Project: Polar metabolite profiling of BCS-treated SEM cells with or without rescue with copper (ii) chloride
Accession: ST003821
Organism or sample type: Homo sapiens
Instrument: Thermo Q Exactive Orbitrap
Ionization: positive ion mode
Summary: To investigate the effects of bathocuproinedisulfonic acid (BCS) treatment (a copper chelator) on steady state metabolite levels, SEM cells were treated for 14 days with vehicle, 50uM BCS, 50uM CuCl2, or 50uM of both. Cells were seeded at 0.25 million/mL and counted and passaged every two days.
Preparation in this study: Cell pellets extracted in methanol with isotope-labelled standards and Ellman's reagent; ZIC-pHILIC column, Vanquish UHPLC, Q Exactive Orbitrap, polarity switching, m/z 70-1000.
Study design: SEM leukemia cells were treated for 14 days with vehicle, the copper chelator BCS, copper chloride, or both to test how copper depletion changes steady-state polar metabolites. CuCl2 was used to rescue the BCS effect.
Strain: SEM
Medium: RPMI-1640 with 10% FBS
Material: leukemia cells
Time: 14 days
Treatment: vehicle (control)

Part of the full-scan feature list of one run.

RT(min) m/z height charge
9.74 550.206 2.5e6 1
9.74 242.126 1.6e6 -
9.84 262.050 1.8e7 1
9.84 134.045 1.8e6 -
9.84 176.103 1.4e6 -
9.84 159.076 1.4e6 -
9.84 118.086 8.9e5 -
9.86 710.112 9.8e5 1
9.89 688.129 6.5e6 1
9.89 399.143 6.2e6 1
9.89 139.055 1.3e6 -
9.91 321.092 1.8e6 1
9.96 505.069 1.1e8 1
9.96 508.072 9.7e6 1
9.96 306.075 3.8e6 1
9.96 475.094 2.0e6 1
9.96 98.984 1.3e6 -
9.99 173.021 3.6e6 1
10.01 527.051 2.5e6 1
10.09 250.092 1.9e6 1
10.09 263.087 1.4e6 1
10.14 166.071 3.2e7 1
10.14 189.196 2.9e6 1
10.21 428.035 4.4e6 1
10.21 340.026 1.4e6 1
10.23 608.088 6.2e6 1
10.23 131.118 1.7e6 -
10.23 138.055 1.3e6 1
10.26 204.086 2.5e6 1
10.26 630.066 1.5e6 1
10.33 131.118 2.5e6 1
10.33 88.112 1.5e6 -
10.38 249.045 1.2e6 -
10.41 275.087 2.2e6 1
10.44 114.091 1.8e6 -
10.51 149.023 2.3e6 -
10.56 263.124 2.9e6 1
10.64 207.061 1.0e7 1
10.64 335.073 1.5e6 1
10.66 128.034 1.3e7 1
10.66 172.024 1.5e6 1
10.66 144.982 1.4e6 1
10.66 145.061 1.3e6 1
10.66 146.045 9.2e5 -
10.69 203.053 5.2e6 1
10.69 161.056 1.2e6 1
10.69 244.079 8.4e5 1
10.71 230.027 8.6e5 1
10.99 261.072 2.3e6 1
11.01 231.011 1.1e6 1
11.04 149.023 2.2e6 -
11.11 405.008 3.0e6 1
11.11 291.129 2.1e6 1
11.11 584.087 1.9e6 1
11.11 422.035 9.2e5 1
11.16 508.002 2.1e7 1
11.16 212.095 1.4e7 1
11.16 149.023 2.4e6 -
11.16 570.996 2.2e6 1
11.19 529.971 6.0e6 1
11.26 136.062 2.2e6 1
11.29 177.051 1.3e6 -
11.29 134.045 1.3e6 -
11.29 365.081 1.2e6 1
11.46 277.102 1.5e6 1
11.49 305.097 2.1e6 1
11.52 327.079 1.6e6 1
11.52 165.088 1.4e6 -
11.57 242.642 1.5e6 2
11.62 165.088 1.8e6 -
11.72 165.088 1.9e6 -
11.74 156.077 1.2e6 -
11.77 149.023 2.2e6 -
11.82 307.076 1.8e6 1
11.90 619.162 9.2e5 1
11.97 165.088 2.4e6 -
12.15 149.023 2.5e6 -
12.17 484.975 3.2e6 1
12.17 502.002 2.1e6 1
12.17 506.944 8.6e5 1
12.28 215.016 1.3e6 1
12.33 149.023 2.3e6 -
12.45 171.149 1.4e6 -
12.50 483.991 1.8e6 1
12.55 165.088 4.6e6 -
12.55 156.077 2.7e6 -
12.68 188.176 1.1e6 1
12.76 165.088 5.1e6 -
12.86 133.097 1.6e6 1
12.86 116.071 9.2e5 1
12.99 254.996 8.9e5 1
13.01 149.023 2.3e6 -
13.14 523.998 2.0e6 1
13.22 161.128 1.1e6 1
13.37 165.088 5.9e6 -
13.47 165.088 6.5e6 -
13.47 156.077 3.7e6 -
13.52 149.023 2.2e6 -
13.90 322.076 1.9e7 1
13.90 344.057 1.8e7 1
13.90 360.032 3.4e6 1
13.90 665.126 2.9e6 1
13.90 304.065 1.9e6 1
13.90 555.143 9.1e5 1
13.93 149.023 2.4e6 -
13.95 147.113 2.4e6 1
13.95 130.086 1.6e6 1
13.98 155.127 8.9e6 -
13.98 165.088 5.9e6 -
13.98 137.103 4.5e6 -
14.03 149.023 2.3e6 -
14.46 149.023 2.4e6 -
14.51 175.119 8.8e7 1
14.51 176.116 1.3e6 1
14.53 197.101 9.2e5 1
14.56 185.127 3.1e7 -
14.56 171.149 1.5e6 -
14.56 184.124 1.5e6 -
14.56 158.092 9.0e5 1
14.69 149.023 2.4e6 -
14.79 149.023 2.3e6 -
15.53 165.088 3.4e6 -
15.76 88.076 1.1e6 -
15.93 149.023 2.5e6 -
16.01 165.088 2.5e6 -
16.22 171.149 1.5e6 -
16.27 149.023 2.7e6 -
16.44 149.023 2.6e6 -
17.47 149.023 2.6e6 -
17.55 165.088 1.3e6 -
17.72 165.087 1.8e6 1
18.24 128.953 1.5e7 -
18.39 130.958 1.6e6 -
18.48 212.936 2.0e6 -
18.48 769.804 9.6e5 -
18.48 656.799 8.5e5 -
18.51 380.898 2.3e6 -
18.51 800.806 1.9e6 1
18.51 665.817 1.6e6 -
18.51 864.777 9.9e5 -
18.51 694.841 8.9e5 -
18.53 168.946 3.7e7 1
18.53 318.899 1.3e7 -
18.53 424.863 1.0e7 1
18.53 402.881 9.6e6 -
18.53 296.917 6.4e6 -
18.53 252.928 6.2e6 1
18.53 508.846 6.0e6 1
18.53 358.891 5.2e6 -
18.53 486.864 5.1e6 1
18.53 570.844 4.8e6 1
18.53 654.826 4.3e6 1
18.53 464.881 4.2e6 1
18.53 632.843 3.7e6 1
18.53 716.825 2.9e6 1
18.53 738.807 2.7e6 -
18.53 548.865 2.7e6 1
18.53 526.883 2.5e6 1
18.53 822.789 2.2e6 1
18.53 906.771 2.2e6 -
18.53 398.883 2.0e6 -
18.53 884.787 1.8e6 1
18.53 968.770 1.3e6 1
18.53 601.846 1.3e6 -
18.53 780.796 1.3e6 1
18.53 698.760 1.2e6 -
18.53 928.755 1.2e6 -
18.53 727.816 1.1e6 -
18.53 853.785 1.0e6 1
18.53 990.753 9.5e5 -
18.53 811.798 9.3e5 -
18.53 610.860 9.0e5 -
18.56 128.953 4.0e8 1
18.56 234.917 1.0e8 1
18.56 274.910 9.9e7 1
18.56 340.880 5.1e7 1
18.56 380.873 3.5e7 1
18.56 446.845 2.6e7 1
18.56 486.838 1.3e7 1
18.56 552.811 1.1e7 1
18.56 530.828 5.3e6 1
18.56 592.827 5.1e6 1
18.56 658.771 4.6e6 1
18.56 314.902 4.4e6 1
18.56 636.789 4.3e6 1
18.56 676.804 3.9e6 1
18.56 698.787 3.4e6 1
18.56 720.770 2.4e6 1
18.56 782.768 1.9e6 1
18.56 804.752 1.8e6 1
18.56 354.894 1.7e6 -
18.56 581.836 1.6e6 -
18.56 760.785 1.6e6 1
18.56 696.814 1.4e6 1
18.56 764.731 1.4e6 -
18.56 844.767 1.3e6 -
18.56 685.823 1.3e6 -
18.56 634.816 1.3e6 1
18.56 550.838 1.2e6 -
18.56 826.735 1.2e6 -
18.56 749.794 1.1e6 -
18.56 499.827 1.1e6 -
18.56 539.847 1.1e6 -
18.56 435.854 1.1e6 -
18.56 791.787 1.0e6 -
18.56 707.806 1.0e6 1
18.56 605.791 9.8e5 -
18.56 466.855 9.7e5 -
18.56 561.826 9.5e5 -
18.56 833.781 8.9e5 -
18.56 674.831 8.4e5 -
18.58 208.938 7.8e6 1
18.58 614.806 4.5e6 1
18.58 592.801 4.1e6 1
18.58 420.866 2.1e6 -
18.58 643.835 1.3e6 -
18.58 519.838 1.1e6 -
18.58 466.839 1.1e6 -
18.58 742.753 1.0e6 -
18.58 718.798 1.0e6 -
18.61 623.824 1.4e6 1
18.61 612.833 1.3e6 -
18.61 541.819 1.2e6 -
18.61 603.819 9.3e5 -
18.90 149.023 2.7e6 -
18.98 250.892 1.7e6 -
18.98 290.884 1.5e6 -
19.00 144.927 9.6e6 1
19.03 149.023 2.5e6 -
19.03 266.865 1.2e6 -
19.03 306.857 9.1e5 -
19.05 78.956 1.6e6 -
19.10 282.839 1.3e6 -
19.13 160.901 1.1e7 1
19.15 94.930 7.3e6 -
19.20 298.813 1.8e6 1
19.23 146.165 2.5e6 1
19.23 250.051 1.0e6 -
19.25 176.875 2.4e7 1
19.25 94.930 8.7e6 -
19.25 96.928 1.3e6 -
19.28 314.787 1.9e6 -
19.48 171.149 1.4e6 -
19.74 144.928 1.7e6 -
19.92 149.023 2.4e6 -
19.97 212.095 4.7e6 -
